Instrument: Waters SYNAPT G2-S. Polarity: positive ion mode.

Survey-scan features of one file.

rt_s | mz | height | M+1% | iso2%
536 | 480.6833 | 4.0e2 | - | -
536 | 841.5135 | 3.7e2 | - | -
536 | 764.5642 | 3.7e2 | - | -
536 | 788.5528 | 3.5e2 | - | -
536 | 586.5917 | 3.4e2 | - | -
539 | 648.5734 | 8.7e2 | - | -
539 | 438.7253 | 7.9e2 | - | -
539 | 830.4866 | 7.3e2 | - | -
539 | 289.1411 | 7.3e2 | - | -
539 | 614.6528 | 6.8e2 | - | -
539 | 162.8996 | 6.3e2 | - | -
539 | 800.2446 | 6.2e2 | - | -
539 | 664.5449 | 6.1e2 | - | -
539 | 396.7911 | 5.9e2 | - | -
539 | 786.4873 | 5.5e2 | - | -
539 | 564.6462 | 5.4e2 | - | -
539 | 632.6041 | 4.9e2 | - | -
539 | 494.6923 | 4.3e2 | - | -
539 | 772.5444 | 4.0e2 | - | -
539 | 764.5055 | 4.0e2 | - | -
544 | 347.1835 | 7.3e2 | - | -
544 | 610.6004 | 6.3e2 | - | -
544 | 459.4738 | 4.7e2 | - | -
544 | 356.7781 | 4.2e2 | - | -
544 | 614.6247 | 3.3e2 | - | -
544 | 615.3001 | 3.0e2 | - | -
544 | 158.1178 | 2.9e2 | - | -
547 | 497.2337 | 4.4e2 | - | -
547 | 351.1413 | 4.2e2 | - | -
551 | 187.1448 | 1.2e3 | - | -
551 | 483.2231 | 6.0e2 | - | -
551 | 322.2127 | 5.6e2 | - | -
551 | 208.1330 | 4.1e2 | - | -
551 | 368.4249 | 4.0e2 | - | -
551 | 541.2618 | 3.9e2 | - | -
551 | 701.4074 | 3.8e2 | - | -
551 | 111.0928 | 3.6e2 | - | -
556 | 166.1078 | 1.1e3 | - | -
556 | 203.1399 | 1.1e3 | - | -
556 | 351.0991 | 9.2e2 | - | -
